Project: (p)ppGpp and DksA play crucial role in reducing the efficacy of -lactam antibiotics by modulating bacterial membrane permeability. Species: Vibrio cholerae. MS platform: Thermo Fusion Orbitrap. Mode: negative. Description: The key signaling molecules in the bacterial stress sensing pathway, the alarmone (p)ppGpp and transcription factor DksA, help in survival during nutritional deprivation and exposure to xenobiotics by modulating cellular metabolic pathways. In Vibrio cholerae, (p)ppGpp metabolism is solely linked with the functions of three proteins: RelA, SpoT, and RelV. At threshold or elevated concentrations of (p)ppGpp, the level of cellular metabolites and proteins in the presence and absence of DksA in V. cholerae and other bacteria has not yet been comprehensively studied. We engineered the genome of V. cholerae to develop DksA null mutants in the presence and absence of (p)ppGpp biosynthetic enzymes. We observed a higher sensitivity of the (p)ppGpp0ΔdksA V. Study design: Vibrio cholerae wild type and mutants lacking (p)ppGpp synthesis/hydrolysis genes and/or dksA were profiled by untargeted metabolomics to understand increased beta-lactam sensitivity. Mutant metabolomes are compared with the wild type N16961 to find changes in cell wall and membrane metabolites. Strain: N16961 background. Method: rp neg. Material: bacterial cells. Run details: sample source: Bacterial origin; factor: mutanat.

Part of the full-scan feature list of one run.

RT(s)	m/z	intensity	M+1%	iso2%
49	465.9739	3.0e4	-	-
49	184.9857	2.5e4	-	-
49	119.0348	2.4e4	-	-
49	199.0013	2.1e4	-	-
49	687.1077	2.0e4	-	-
49	166.9751	1.9e4	-	-
49	170.8708	1.6e4	-	-
49	211.8309	1.5e4	-	-
49	165.8439	1.4e4	-	-
49	329.0216	1.3e4	-	-
49	137.8989	1.3e4	-	-
49	168.9489	1.3e4	-	-
49	207.0511	1.2e4	-	-
49	218.0336	1.2e4	-	-
49	229.8843	1.1e4	-	-
49	128.8813	8.4e3	-	-
49	283.0785	7.8e3	-	-
49	262.7646	7.3e3	-	-
49	302.0487	7.0e3	-	-
49	148.9496	6.8e3	-	-
49	241.7935	6.7e3	-	-
49	159.8600	6.6e3	-	-
51	245.1145	2.9e4	-	-
51	580.0468	2.4e4	-	-
51	587.0912	2.3e4	-	-
51	274.1047	1.9e4	-	-
51	196.9439	1.6e4	-	-
51	358.0910	1.4e4	-	-
51	124.8944	1.3e4	-	-
51	130.9440	1.3e4	-	-
51	189.8707	1.3e4	-	-
51	172.8679	1.1e4	-	-
51	231.8634	1.0e4	-	-
51	590.0800	1.0e4	-	-
51	588.0756	9.0e3	-	-
51	103.0035	8.2e3	-	-
51	112.0402	8.1e3	-	-
51	277.7702	8.0e3	-	-
51	126.8809	7.9e3	-	-
51	279.7673	7.1e3	-	-
51	324.0261	6.4e3	-	-
51	172.8712	6.1e3	-	-
51	366.0710	5.9e3	-	-
53	276.9886	2.6e4	-	-
53	311.0136	1.8e4	-	-
53	226.8240	1.5e4	-	-
53	604.0710	1.3e4	-	-
53	144.9673	1.2e4	-	-
53	328.0805	1.0e4	-	-
53	399.0470	8.8e3	-	-
53	222.9030	5.4e3	-	-
54	252.9733	3.3e4	-	-
54	222.9103	3.3e4	-	-
54	177.9126	2.9e4	-	-
54	222.8114	2.6e4	-	-
54	122.8940	2.3e4	-	-
54	255.8839	2.3e4	-	-
54	252.9638	2.0e4	-	-
54	164.9272	1.8e4	-	-
54	272.9323	1.6e4	-	-
54	304.9918	1.3e4	-	-
54	219.9072	1.1e4	-	-
54	224.9073	9.3e3	-	-
54	258.8793	8.8e3	-	-
54	332.9820	8.7e3	-	-
54	312.9762	8.4e3	-	-
54	243.0124	7.9e3	-	-
54	133.4230	7.8e3	-	-
54	291.8606	7.7e3	-	-
54	360.9710	7.6e3	-	-
54	355.9243	7.6e3	-	-
54	213.8893	7.1e3	-	-
54	467.0036	6.9e3	-	-
54	315.9531	5.2e3	-	-
54	73.9704	4.9e3	-	-
56	224.9107	3.0e4	-	-
56	199.0378	1.4e4	-	-
56	273.9424	1.2e4	-	-
56	256.8221	1.1e4	-	-
56	261.8133	1.1e4	-	-
56	182.9000	1.0e4	-	-
56	174.9828	9.7e3	-	-
56	251.0774	8.7e3	-	-
56	132.6067	6.9e3	-	-
56	367.9064	6.6e3	-	-
56	211.9181	5.8e3	-	-
56	260.8840	5.0e3	-	-
58	341.9294	3.1e4	-	-
58	191.0197	2.2e4	-	-
58	72.9929	2.1e4	-	-
58	290.9941	1.9e4	-	-
58	281.9139	1.8e4	-	-
58	227.9369	1.7e4	-	-
58	255.9290	1.3e4	-	-
58	144.9598	1.1e4	-	-
58	283.9028	1.1e4	-	-
58	126.9491	9.1e3	-	-
58	497.9328	9.1e3	-	-
58	373.9956	8.9e3	-	-
58	236.9349	8.6e3	-	-
58	475.9510	8.1e3	-	-
58	399.8880	8.0e3	-	-
58	124.8910	7.4e3	-	-
58	215.9369	7.1e3	-	-
58	289.8903	7.1e3	-	-
58	252.9603	6.5e3	-	-
58	267.0360	6.1e3	-	-
58	290.9713	6.1e3	-	-
58	439.9065	5.6e3	-	-
58	270.9655	5.5e3	-	-
58	304.9830	5.4e3	-	-
58	338.8306	5.3e3	-	-
58	368.9995	4.8e3	-	-
58	284.9544	4.7e3	-	-
58	283.8932	4.4e3	-	-
58	170.9390	4.2e3	-	-
60	202.9778	2.3e4	-	-
60	216.9668	2.3e4	-	-
60	299.9191	1.8e4	-	-
60	132.9947	1.5e4	-	-
60	103.9201	1.5e4	-	-
60	479.0323	1.3e4	-	-
60	112.9990	1.2e4	-	-
60	301.0179	1.1e4	-	-
60	239.9739	1.0e4	-	-
60	331.9478	1.0e4	-	-
60	248.9219	1.0e4	-	-
60	229.9362	8.6e3	-	-
60	117.0078	6.5e3	-	-
60	300.9267	5.8e3	-	-
60	118.9323	4.2e3	-	-
62	391.0162	1.9e4	-	-
62	253.8269	1.5e4	-	-
62	239.9875	1.3e4	-	-
62	278.8286	8.9e3	-	-
62	166.9242	6.8e3	-	-
62	620.0540	6.1e3	-	-
63	164.9570	3.1e4	-	-
63	68.9956	2.8e4	-	-
63	258.8191	1.3e4	-	-
63	219.0510	7.9e3	-	-
63	136.8628	6.1e3	-	-
63	237.8977	5.4e3	-	-
63	223.9016	5.3e3	-	-
63	280.8257	4.5e3	-	-
65	245.1144	3.3e4	-	-
65	135.9018	3.3e4	-	-
65	260.9942	2.3e4	-	-
65	180.8996	2.3e4	-	-
65	221.9469	2.1e4	-	-
65	175.0248	1.7e4	-	-
65	348.8593	1.7e4	-	-
65	166.9961	1.6e4	-	-
65	136.9097	1.3e4	-	-
65	232.9319	1.2e4	-	-
65	187.1088	9.5e3	-	-
65	289.9369	9.3e3	-	-
65	227.1038	9.0e3	-	-
65	182.8967	8.5e3	-	-
65	181.9472	7.5e3	-	-
65	155.8740	6.9e3	-	-
65	504.0844	6.7e3	-	-
65	536.8229	6.2e3	-	-
65	309.8797	5.9e3	-	-
65	202.9729	5.4e3	-	-
65	232.9445	4.9e3	-	-
67	288.0839	3.4e4	-	-
67	116.0352	3.3e4	-	-
67	241.8922	1.7e4	-	-
67	278.0551	1.4e4	-	-
67	121.9439	1.4e4	-	-
67	306.0499	1.3e4	-	-
67	320.8645	8.7e3	-	-
67	141.8680	8.0e3	-	-
67	148.9389	7.1e3	-	-
67	213.0017	6.4e3	-	-
67	91.2349	4.9e3	-	-
67	90.7731	4.6e3	-	-
67	124.0402	4.4e3	-	-
69	146.0821	3.3e4	-	-
69	187.0724	2.4e4	-	-
69	187.8736	1.7e4	-	-
69	102.9333	9.0e3	-	-
69	136.8629	8.6e3	-	-
69	371.0920	8.1e3	-	-
69	300.0856	7.1e3	-	-
69	146.9611	6.9e3	-	-
69	342.8250	6.7e3	-	-
69	404.9989	4.6e3	-	-
69	165.9291	4.2e3	-	-
69	361.8727	3.5e3	-	-
70	369.0219	2.6e4	-	-
70	439.0964	2.5e4	-	-
70	384.0328	2.3e4	-	-
70	444.9731	2.3e4	-	-
70	404.0147	2.2e4	-	-
70	148.9187	1.9e4	-	-
70	286.0172	1.8e4	-	-
70	186.0188	1.6e4	-	-
70	264.0727	1.6e4	-	-
70	133.0154	1.6e4	-	-
70	409.0517	1.3e4	-	-
70	445.9816	1.2e4	-	-
70	431.0337	1.2e4	-	-
70	196.0476	1.1e4	-	-
70	318.1307	1.1e4	-	-
70	482.0310	9.4e3	-	-
70	512.9602	8.5e3	-	-
70	406.0117	8.3e3	-	-
70	444.0328	8.0e3	-	-
70	490.9786	6.3e3	-	-
70	348.1414	6.2e3	-	-
70	179.9812	4.2e3	-	-
70	220.8452	4.0e3	-	-
72	149.0454	2.7e4	-	-
72	113.0242	2.5e4	-	-
72	118.9267	1.7e4	-	-
72	119.0348	1.3e4	-	-
72	345.9317	1.2e4	-	-
72	102.9486	9.4e3	-	-
72	274.8590	4.6e3	-	-
72	193.0354	4.6e3	-	-
72	159.9795	3.8e3	-	-
72	138.8912	3.4e3	-	-
74	199.8995	1.4e4	-	-
74	311.8520	7.0e3	-	-
74	90.9947	6.2e3	-	-
74	189.8614	5.1e3	-	-
74	113.0606	5.0e3	-	-
74	144.9432	4.4e3	-	-
74	128.8779	4.4e3	-	-
74	196.9219	4.1e3	-	-
76	134.0471	3.3e4	-	-
76	215.8863	2.5e4	-	-
76	146.9829	1.7e4	-	-
76	204.9935	1.3e4	-	-
76	223.9181	1.1e4	-	-
76	98.9557	1.1e4	-	-
76	123.9463	9.6e3	-	-
76	114.0195	5.6e3	-	-
76	229.9525	5.2e3	-	-
76	199.8869	5.0e3	-	-
76	162.9824	4.2e3	-	-
76	391.9005	4.1e3	-	-
76	266.8508	4.1e3	-	-
76	188.8613	4.0e3	-	-
76	297.8619	3.9e3	-	-
76	450.9993	3.7e3	-	-
77	174.0020	2.2e4	-	-
77	234.0620	1.8e4	-	-
77	143.9353	1.4e4	-	-
77	136.8629	9.5e3	-	-
77	283.9295	8.3e3	-	-
77	145.9416	7.7e3	-	-
77	150.9162	3.5e3	-	-
79	130.0508	1.3e4	-	-
79	90.9954	7.3e3	-	-
79	71.0136	7.0e3	-	-
79	240.0491	5.3e3	-	-
79	106.9435	5.0e3	-	-
79	189.0404	4.4e3	-	-
79	191.9312	4.3e3	-	-
81	363.0350	2.6e4	-	-
81	148.0437	2.2e4	-	-
81	216.0312	1.5e4	-	-
81	292.9664	1.4e4	-	-
81	197.8898	1.2e4	-	-
81	325.0891	1.0e4	-	-
81	191.8550	9.7e3	-	-
81	700.0778	8.3e3	-	-
81	159.8785	8.0e3	-	-
81	186.8976	6.0e3	-	-
81	160.8926	5.8e3	-	-
81	166.0508	5.6e3	-	-
81	159.8937	5.2e3	-	-
83	137.0355	3.1e4	-	-
83	179.9832	3.0e4	-	-
83	240.9241	1.2e4	-	-
83	308.0989	1.0e4	-	-
83	396.0461	7.0e3	-	-
83	448.9279	6.9e3	-	-
83	329.0621	5.9e3	-	-
83	143.8650	4.9e3	-	-
83	404.0442	4.8e3	-	-
83	286.9457	4.8e3	-	-
83	249.8947	4.0e3	-	-
83	731.0074	3.7e3	-	-
85	129.0192	3.5e4	-	-
85	294.8922	3.2e4	-	-
85	284.9579	2.9e4	-	-
85	269.9557	2.2e4	-	-
85	257.9998	2.0e4	-	-
85	251.9828	2.0e4	-	-
85	267.9552	1.8e4	-	-
85	286.8605	1.8e4	-	-
85	302.9241	1.6e4	-	-
85	380.9404	1.5e4	-	-
85	333.9819	1.5e4	-	-
85	91.0138	1.4e4	-	-
85	315.8335	1.3e4	-	-
85	283.9994	1.3e4	-	-
85	256.0045	1.2e4	-	-
85	352.9066	1.2e4	-	-
85	362.9353	1.2e4	-	-
85	308.9584	1.1e4	-	-
85	181.9804	1.0e4	-	-
85	250.9530	1.0e4	-	-
85	236.0052	9.0e3	-	-
85	221.9501	9.0e3	-	-
85	271.9511	8.1e3	-	-
85	346.8719	8.0e3	-	-
85	274.9166	8.0e3	-	-
85	319.9703	7.9e3	-	-
85	274.9291	7.2e3	-	-
85	247.8976	6.8e3	-	-
85	325.9870	6.6e3	-	-
85	211.9145	6.3e3	-	-
85	207.9761	5.1e3	-	-
85	337.9431	4.6e3	-	-
85	363.0481	3.7e3	-	-
85	104.9281	3.2e3	-	-
85	617.2234	2.9e3	-	-
86	363.0542	2.7e4	-	-
86	90.9926	1.3e4	-	-
86	303.9359	1.3e4	-	-
86	261.8511	1.2e4	-	-
86	101.9408	1.1e4	-	-
86	184.9159	8.2e3	-	-
86	218.0671	8.1e3	-	-
86	224.9088	7.5e3	-	-
86	215.0174	7.3e3	-	-
86	658.9863	5.0e3	-	-
86	114.9892	4.9e3	-	-
86	490.8174	4.6e3	-	-
86	291.8747	3.4e3	-	-
86	263.8557	3.2e3	-	-
88	111.0086	3.4e4	-	-
88	150.9827	1.5e4	-	-
88	245.9470	1.4e4	-	-
88	356.8308	1.2e4	-	-
88	189.9315	1.2e4	-	-
88	118.0508	1.0e4	-	-
88	246.8645	7.6e3	-	-
88	188.9331	7.6e3	-	-
88	185.8656	6.7e3	-	-
88	173.0082	5.9e3	-	-
88	163.9287	5.6e3	-	-
88	155.0348	5.6e3	-	-
88	213.8831	4.6e3	-	-
88	237.8977	3.2e3	-	-
90	224.9214	2.3e4	-	-
90	134.8647	2.2e4	-	-
90	156.0301	1.2e4	-	-
90	363.8930	4.3e3	-	-
90	247.8849	4.3e3	-	-
90	209.9271	3.5e3	-	-
90	178.9489	3.2e3	-	-
90	88.0120	3.1e3	-	-
92	303.9137	3.2e4	-	-
92	257.9138	3.0e4	-	-
92	216.8804	2.2e4	-	-
92	163.9413	2.1e4	-	-
92	207.9187	1.7e4	-	-
92	241.8991	1.7e4	-	-
92	91.0143	1.5e4	-	-
92	309.8564	1.4e4	-	-
92	232.8587	1.3e4	-	-
92	90.9933	1.3e4	-	-
92	328.9040	1.0e4	-	-
92	416.8468	8.6e3	-	-
92	119.9074	8.1e3	-	-
92	194.8557	7.3e3	-	-
92	262.9119	5.8e3	-	-
92	223.9017	5.3e3	-	-
92	375.8437	5.2e3	-	-
92	159.1025	4.3e3	-	-
92	292.8702	4.2e3	-	-
92	277.9067	4.0e3	-	-
92	330.8994	3.9e3	-	-
92	115.0147	3.3e3	-	-
93	132.8677	3.5e4	-	-
93	226.9093	1.7e4	-	-
93	134.8660	1.5e4	-	-
93	209.9190	1.4e4	-	-
93	357.9243	1.3e4	-	-
93	90.9948	1.1e4	-	-
93	146.9613	1.1e4	-	-
93	163.8973	9.8e3	-	-
93	182.9193	8.7e3	-	-
93	260.1617	8.4e3	-	-
93	275.9063	8.3e3	-	-
93	162.8933	8.1e3	-	-
93	269.9066	5.5e3	-	-
93	608.0800	5.4e3	-	-
93	159.8867	4.9e3	-	-
93	287.9415	4.2e3	-	-
93	370.8863	4.1e3	-	-
93	392.8685	3.7e3	-	-
93	391.9004	3.3e3	-	-
95	257.0435	3.5e4	-	-
